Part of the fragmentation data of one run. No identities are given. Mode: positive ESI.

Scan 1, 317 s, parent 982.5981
89.0526 7
117.0857 6
133.0840 11
146.0925 2
155.0969 3
161.1105 3
177.1104 9
188.1015 5
201.1122 2
221.1408 3
232.1292 3
276.1499 4
341.3370 3
347.2770 2
515.2668 2
601.3101 8
879.4594 2
948.1582 3
966.6024 2
971.8400 3
979.6260 6
979.8588 3
980.3543 5
980.5847 3
980.8414 4
980.8774 3
981.0977 12
982.5937 100

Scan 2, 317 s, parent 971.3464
89.0546 5
115.0722 3
124.0775 3
133.0841 5
145.0762 2
146.0933 2
159.0979 2
161.1133 4
166.0932 2
177.1109 12
210.1187 4
221.1404 6
254.1448 2
265.1588 4
341.3438 3
358.2634 3
385.3658 3
398.2803 2
501.3434 2
515.2787 4
601.3137 4
950.0286 3
967.6175 2
968.6224 4
968.8516 3
969.5873 4
969.8405 9
971.3333 100

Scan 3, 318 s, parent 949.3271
89.0554 6
113.0578 3
124.0779 3
133.0839 14
146.0908 4
166.0881 3
175.0937 3
177.1113 6
188.0907 4
203.1281 3
221.1415 4
243.1559 3
254.1485 3
265.1624 3
413.3199 4
422.0281 3
601.3116 21
602.3118 12
603.3189 8
945.6422 3
947.0912 4
947.3485 3
947.5930 3
949.3235 100

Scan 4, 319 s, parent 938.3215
87.0402 3
89.0559 9
117.0872 4
124.0750 4
133.0814 12
146.0876 3
166.0934 3
177.1101 14
188.0993 7
210.1178 3
221.1367 7
280.1519 3
336.2556 5
342.1895 3
601.3094 17
602.3174 5
894.3034 3
916.3317 5
921.3638 3
935.6140 3
935.8474 4
936.0858 3
936.6064 4
936.8189 16
938.3181 100

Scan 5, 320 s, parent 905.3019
102.0624 2
117.0898 2
124.0776 2
133.0827 8
144.0748 2
146.0914 3
166.0869 2
168.1034 2
177.1105 9
188.0987 3
210.1162 3
221.1182 2
221.1341 3
252.1609 2
309.1870 2
336.2544 2
341.3433 2
601.3073 3
899.8228 2
901.5670 2
901.6682 2
902.8222 3
903.5162 3
903.5756 2
903.6223 2
903.7294 2
905.2982 100

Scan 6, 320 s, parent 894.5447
89.0548 7
117.0858 2
133.0827 8
144.0731 5
155.0935 2
156.0960 2
166.0910 4
177.1105 10
188.1029 2
210.1158 3
221.1426 3
232.1298 2
265.1614 3
347.1715 2
485.2958 2
881.0162 2
891.5385 3
891.5877 4
891.8172 3
892.3021 3
892.5068 3
892.5780 4
892.8002 6
894.5431 100

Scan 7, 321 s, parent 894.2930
89.0557 2
102.0658 1
117.0882 2
124.0765 1
133.0830 7
166.0911 1
177.1109 6
188.0976 2
210.1121 2
212.1397 2
221.1359 5
232.1242 2
243.1523 3
341.3434 2
421.2431 2
883.5385 2
891.5511 3
891.8188 2
892.0779 2
892.6968 2
894.2900 100

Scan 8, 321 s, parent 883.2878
89.0545 6
133.0837 4
177.1094 8
179.0960 2
188.1035 2
210.1152 2
221.1387 3
232.1240 2
235.7894 3
265.1645 4
279.8219 1
309.1664 2
341.3354 1
380.2890 2
419.2287 3
771.4425 2
867.2643 2
875.1521 2
880.6152 2
881.0576 2
881.3159 2
881.5574 3
883.2850 100

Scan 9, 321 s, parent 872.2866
87.0386 2
89.0551 8
124.0770 6
133.0823 10
144.0732 3
155.0975 3
166.0862 2
168.1041 2
177.1109 9
188.1044 4
210.1119 2
212.1354 2
221.1390 5
254.1402 2
276.1664 2
336.2563 2
439.2359 2
559.2901 3
771.4430 2
869.5475 4
869.8000 2
870.0352 2
870.2979 2
870.5496 3
870.6844 3
872.2790 100

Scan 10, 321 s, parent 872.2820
80.0482 1
89.0547 7
124.0768 3
133.0846 5
166.0883 4
177.1106 5
188.1016 2
221.1364 2
232.1278 2
234.1432 2
243.1498 3
254.1416 2
265.1634 2
267.1501 2
855.7747 1
868.5378 1
868.6131 1
869.5383 3
870.0464 2
870.3234 3
870.5801 1
870.6884 2
872.2807 100

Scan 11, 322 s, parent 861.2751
89.0541 2
102.0643 3
131.0669 2
133.0836 8
144.0724 4
146.0905 2
155.0939 2
166.0890 2
177.1117 6
188.1006 4
210.1133 2
221.1371 4
265.1621 4
309.1797 2
336.2553 2
380.2827 2
441.2757 2
858.5067 2
858.5389 2
858.8026 2
859.3021 2
859.5425 4
859.6249 2
859.7117 2
861.2727 100

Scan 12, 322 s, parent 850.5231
89.0549 10
124.0794 3
133.0836 6
144.0743 4
146.0905 4
166.0878 3
168.1031 2
175.0962 2
177.1111 7
188.1013 3
221.1372 3
232.1275 4
254.1437 3
289.1681 2
333.1846 2
353.2199 4
408.2224 2
559.2873 2
833.5106 2
847.5715 4
848.5571 2
848.7776 10
850.5158 100

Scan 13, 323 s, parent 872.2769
133.0793 14
177.1097 8
188.1031 10
358.2671 8
509.2943 7
559.2959 18
560.2880 7
781.4470 7
828.0049 22
828.2497 23
828.5088 26
828.7523 18
829.0157 15
839.5027 10
861.2783 7
867.5823 7
867.6070 8
868.5999 41
869.4435 7
869.5087 8
869.5958 15
869.6843 6
870.5297 6
870.6127 6
870.7014 10
872.2772 100

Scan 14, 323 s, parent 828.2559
89.0544 6
117.0890 2
133.0825 11
177.1089 4
178.1153 2
199.1264 2
221.1344 4
232.1302 2
265.1645 2
276.1555 2
309.1897 2
377.2160 2
816.2178 2
824.5110 2
824.5747 10
825.5212 3
825.5765 5
825.9150 2
826.0321 2
826.1123 2
826.4952 2
826.6235 2
826.6658 2
828.2534 100

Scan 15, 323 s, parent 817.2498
87.0392 3
89.0555 6
133.0830 8
166.0863 5
190.1200 2
210.1116 5
221.1365 5
232.1284 3
243.1472 2
254.1360 3
337.1006 2
338.8467 2
501.3633 2
507.2721 2
745.4153 3
804.4708 2
813.6145 2
814.5884 2
815.2655 3
815.4888 2
815.6025 2
817.2432 100

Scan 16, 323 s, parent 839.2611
89.0536 7
133.0821 13
177.1099 13
188.0990 7
210.1159 5
221.1342 3
265.1634 6
353.2287 4
365.1296 3
377.2148 5
794.9913 4
817.2593 3
826.4357 3
833.4963 4
834.2737 3
835.5340 4
836.5901 5
837.4344 4
837.5415 6
837.7565 15
839.2588 100

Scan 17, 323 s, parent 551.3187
90.0515 2
93.0614 2
124.0788 2
133.0877 2
144.0704 3
168.1024 2
252.1478 2
263.2020 2
269.2133 2
271.1645 2
285.1107 2
305.2354 2
313.2752 2
314.2422 2
322.1660 2
365.1372 2
367.8873 3
401.2509 2
449.2528 3
451.2621 2
455.3383 2
468.9099 2
473.3289 2
477.2496 5
478.2559 2
495.2570 2
500.3390 2
530.3829 2
531.4583 2
532.3851 2
538.2617 2
548.3819 3
549.2620 2
549.3066 13
549.3710 13
551.3196 100

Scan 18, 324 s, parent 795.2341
85.0950 2
89.0553 8
102.0636 3
117.0859 3
133.0831 13
166.0887 2
175.0946 2
177.1098 4
188.1013 7
199.1257 2
254.1398 7
267.1557 2
277.1588 2
298.1663 4
336.2540 2
337.1041 3
349.2430 3
380.2848 3
385.2803 2
791.2393 2
792.5422 3
793.0089 5
793.1117 3
793.2526 2
793.5048 4
793.5541 4
795.2326 100

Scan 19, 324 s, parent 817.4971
89.0510 3
117.0867 3
166.0901 3
177.1088 7
188.0957 3
221.1373 3
222.1438 2
235.7937 3
237.1468 3
265.1473 3
336.7579 3
356.2502 2
358.7736 3
486.0782 3
773.9594 3
795.4921 3
800.7466 4
802.4493 3
812.0053 3
813.5361 3
814.5609 2
814.6194 4
814.8641 3
815.2523 3
815.4919 7
815.7570 6
815.9334 3
817.4980 100

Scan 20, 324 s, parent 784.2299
89.0521 4
102.0615 2
133.0815 5
166.0938 3
177.1116 7
199.1190 3
210.1172 3
221.1402 3
235.7895 2
265.1616 2
276.1552 3
309.1887 2
358.2686 2
713.0923 2
780.5505 21
781.1856 3
781.4973 5
781.5495 8
781.9760 2
782.4631 3
782.4918 3
782.5325 2
782.6393 2
784.2274 100

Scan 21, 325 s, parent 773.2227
89.0544 3
133.0860 4
146.0944 2
168.1031 4
177.1104 6
178.1109 2
210.1168 3
232.1292 5
243.1492 3
271.1434 2
336.2621 2
337.1100 2
358.2677 3
454.2747 2
463.3310 3
704.9275 2
766.6588 2
766.7044 2
769.4940 4
769.5533 5
770.4743 2
770.6717 2
771.4755 4
771.5568 5
773.2183 100

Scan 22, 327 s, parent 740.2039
89.0543 5
133.0850 7
155.0988 3
166.0882 12
177.1098 8
188.1009 8
232.1314 4
243.1599 3
254.1433 5
309.2811 10
337.1068 7
380.7072 3
399.7580 3
431.2829 3
445.2459 3
569.3081 4
660.8547 3
736.4112 3
736.4961 3
737.3993 4
737.5109 7
737.6533 6
738.2740 4
738.4230 5
738.6156 5
738.7032 8
740.2013 100

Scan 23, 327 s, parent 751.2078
89.0557 10
117.0898 6
133.0834 10
163.1453 6
166.0870 5
177.1100 4
188.1022 9
221.1398 5
252.1240 4
287.1706 5
333.7834 5
337.0991 5
365.1440 14
507.2553 5
576.6980 4
666.0757 4
707.1912 5
740.4946 5
743.4379 5
746.1998 6
747.5063 25
748.4941 15
748.9423 7
749.3779 5
749.4865 22
749.7075 7
751.2071 100

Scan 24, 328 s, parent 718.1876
133.0786 8
144.0676 4
175.1326 6
177.1142 10
221.1364 5
224.9720 4
235.7982 5
254.1435 6
337.1037 5
349.2249 5
385.2746 4
407.2401 5
543.3857 5
626.4934 4
647.3456 4
650.9129 4
661.6507 4
662.2896 5
713.0652 5
715.3883 5
715.4654 18
715.5132 5
716.4776 18
718.1876 100

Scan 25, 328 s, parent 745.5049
89.0560 4
109.1006 2
125.1264 2
131.0689 2
133.0828 5
169.1917 2
175.0928 2
187.0190 3
190.1161 3
208.1187 3
232.1519 2
236.1690 2
282.2528 2
292.9064 2
318.1850 3
337.1097 4
342.3160 2
350.1750 2
378.8024 2
467.7058 2
585.3382 3
706.9330 4
707.1913 2
708.5731 3
728.9377 3
729.6861 3
736.9165 2
742.4833 3
743.1031 2
743.4074 3
743.4940 5
743.9351 2
745.5033 100

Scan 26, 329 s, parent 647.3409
133.0829 1
221.1391 1
249.1825 2
309.2833 2
337.1042 17
338.1039 1
474.2816 1
527.3989 2
528.3938 2
567.4391 2
568.4525 2
633.4794 1
644.0665 1
644.3461 1
644.4401 2
644.4779 2
644.5829 1
645.3856 1
645.4434 3
647.3411 100

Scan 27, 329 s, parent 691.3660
89.0550 1
146.0945 1
149.0592 1
155.0936 1
177.1120 2
181.0687 1
188.0961 1
280.1555 1
285.0236 1
327.2223 1
345.2444 1
358.2690 1
377.1922 1
395.1648 1
405.2944 1
455.3415 1
571.4105 2
572.4224 1
588.4195 1
611.4758 1
613.8837 1
618.3707 1
675.4188 1
687.4340 1
687.4931 2
687.9219 2
688.4674 2
688.5512 1
689.3397 1
689.4203 3
689.4666 4
691.3668 100

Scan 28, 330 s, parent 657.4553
80.0521 2
85.0603 2
102.0635 1
111.0684 1
123.0362 1
133.0826 4
155.0982 1
167.1320 2
177.1110 2
183.0277 2
188.1003 2
210.1114 2
261.1089 2
282.2818 1
305.2516 1
337.1786 2
337.2993 1
340.0810 1
359.1841 1
380.2270 2
400.2663 1
419.2497 1
441.3126 1
487.2833 1
513.3465 1
611.4073 2
645.4124 2
654.3618 1
654.4052 2
654.4635 2
654.5282 1
655.3616 2
655.4521 4
655.4987 2
655.9143 2
657.4542 100

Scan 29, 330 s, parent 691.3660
89.0540 1
133.0823 1
141.1578 1
154.1183 1
155.1770 1
191.1366 1
239.0957 1
265.1611 1
285.2703 1
309.2772 1
347.1892 1
353.1559 1
375.2149 1
405.3522 1
421.3498 1
446.3135 1
451.0428 1
462.2345 1
510.3672 1
571.4067 2
572.4163 1
587.4153 1
589.4222 1
611.4665 2
612.4715 1
651.4346 1
663.4316 1
684.8583 1
687.5084 2
688.4165 1
688.4809 2
688.5786 1
689.3644 1
689.4139 3
689.4951 7
691.3657 100

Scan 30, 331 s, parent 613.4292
80.9435 1
108.0806 1
118.0884 1
121.0934 1
133.0803 2
151.0809 2
154.1186 1
186.0862 1
188.0366 1
191.1319 2
193.0859 2
200.1446 2
204.1622 2
215.1338 2
236.0327 2
264.1166 2
299.0551 2
310.2789 2
335.2621 1
355.0684 4
379.2866 2
387.2387 2
419.2641 2
422.3693 1
445.1134 2
483.4352 2
556.4740 1
569.3132 2
607.7957 2
610.3326 7
610.3971 5
610.4794 3
611.3367 4
611.4210 7
611.9113 5
613.4295 100

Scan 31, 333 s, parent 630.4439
81.0254 20
99.0759 15
117.0866 71
137.1038 13
157.1014 62
175.1328 63
186.1224 100
187.1264 13
188.1018 12
215.1435 98
233.1723 19
235.1672 12
244.1656 53
273.1850 32
274.1876 13
302.7137 11
331.2205 21
389.2550 26
425.3707 16
426.3849 16
440.3643 16
447.2975 32
448.2951 12
487.3305 12
505.3260 12
621.4310 12
626.8973 12
627.4272 30
628.4701 29

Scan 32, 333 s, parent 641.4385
102.0147 2
171.1278 2
186.1254 2
188.1064 2
195.1173 1
209.1195 1
215.1416 3
233.1704 2
249.2303 2
325.1992 11
326.2019 4
327.2544 2
331.1887 2
337.1046 5
338.0991 3
344.1472 2
467.3617 1
532.3099 3
537.3329 2
554.0235 1
597.6168 2
604.2881 2
607.5293 2
624.4714 2
625.4380 2
635.4620 2
637.3956 2
638.3846 4
638.4625 3
638.6072 2
639.3143 2
639.4148 5
639.4596 6
639.5339 2
639.9036 2
641.4342 100

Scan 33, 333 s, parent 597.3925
133.0757 5
149.1255 4
189.1149 4
189.1643 5
233.0827 7
269.1667 4
293.1690 5
295.1844 5
297.2764 4
303.1791 5
313.2670 5
322.2829 5
325.2589 4
336.2552 4
381.1313 4
391.3542 4
405.3496 4
415.3318 4
429.2068 4
442.3459 4
517.2870 4
530.2565 4
541.4276 5
558.9123 5
576.8961 5
581.4274 5
584.4522 4
594.3524 7
594.4273 12
594.5186 5
595.3294 16
595.4108 8
595.4597 5
597.3904 100

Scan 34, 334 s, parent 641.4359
99.0732 2
117.0873 6
173.0932 3
186.1480 3
211.0833 2
215.1435 5
215.1981 2
217.1051 2
223.1105 3
283.2650 4
301.2156 3
302.2141 3
305.1632 3
323.0536 2
323.2113 4
325.1977 10
337.1094 6
348.2694 2
365.1312 3
391.3167 4
429.3040 2
533.3121 3
541.3869 3
625.4540 3
627.4693 4
638.4103 3
638.4465 5
638.5028 3
638.6027 5
639.3784 7
639.4647 8
639.5234 6
639.6285 3
641.4418 100

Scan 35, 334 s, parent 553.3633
550.3818 11
550.6304 100
551.3903 7
551.6336 45
553.3630 57

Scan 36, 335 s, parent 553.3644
255.2260 4
550.6281 100
550.6876 4
551.3710 8
551.4122 7
551.6342 34
553.3652 41

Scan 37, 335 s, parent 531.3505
89.0548 4
123.0373 3
133.0995 3
167.1066 2
175.1062 2
198.0905 3
210.1113 5
217.1261 3
221.2207 3
228.1616 2
245.1438 3
255.2087 2
257.2249 2
268.2747 3
277.1536 3
281.1154 3
288.2078 2
290.2452 2
295.1317 3
307.1107 5
307.2679 2
332.2166 2
355.3036 2
363.1679 3
386.3101 2
402.7597 2
419.2410 5
471.3712 3
475.2960 5
510.3478 2
513.3977 3
520.8615 3
528.3570 6
529.3513 9
529.4058 26
531.3508 100

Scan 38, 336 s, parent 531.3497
80.0187 17
95.0818 15
121.0970 12
134.0708 17
147.1134 31
161.1268 13
176.1483 13
189.1628 15
197.0524 13
197.0852 18
199.1332 13
215.1757 15
217.1945 24
223.1739 19
231.2093 12
234.1951 14
262.1109 14
263.1990 15
266.1080 14
267.2677 13
270.2234 15
288.2133 19
335.2566 13
335.7458 13
336.3150 13
357.2675 16
365.1425 19
408.3201 16
419.2370 31
449.3288 13
468.3536 21
485.3733 13
493.2833 15
528.3929 36
529.2852 27
529.3756 100

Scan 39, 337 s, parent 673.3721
121.0972 5
133.0697 5
146.0913 4
159.0822 4
180.0747 5
197.0843 4
210.1128 8
261.1396 5
264.1841 4
284.2735 4
295.1627 4
305.1285 7
337.0743 4
355.6944 4
365.1329 16
396.2386 4
407.2047 14
408.2231 4
479.7948 4
484.2797 5
503.3076 5
543.2384 4
557.3573 4
617.3122 8
618.3107 4
670.4548 100
670.7417 25
670.9557 72
671.0350 4
671.0865 68
671.4183 39
671.4644 47
671.5928 6
671.7460 14
673.3674 94

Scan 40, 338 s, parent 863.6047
97.0613 1
159.1142 1
221.1704 1
267.1643 1
283.2700 1
322.2293 1
337.1050 2
417.3208 1
427.8710 1
435.3049 1
445.2452 1
475.2999 1
523.2962 1
543.3399 2
551.3127 1
569.3823 1
574.3617 1
580.3430 1
611.4761 1
614.0974 1
629.4034 2
700.1085 1
746.9128 1
812.9097 1
842.5412 1
859.5913 3
859.6202 3
860.5328 2
860.5792 2
860.6705 1
861.0322 1
861.3289 2
861.4890 2
861.5462 7
861.7252 1
863.6052 100

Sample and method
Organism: Homo sapiens
MS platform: maXis
Study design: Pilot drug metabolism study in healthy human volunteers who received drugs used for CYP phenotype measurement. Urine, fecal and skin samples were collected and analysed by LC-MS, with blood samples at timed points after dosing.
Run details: material: skin; clinical group: healthy
Project: DrugMetabolism
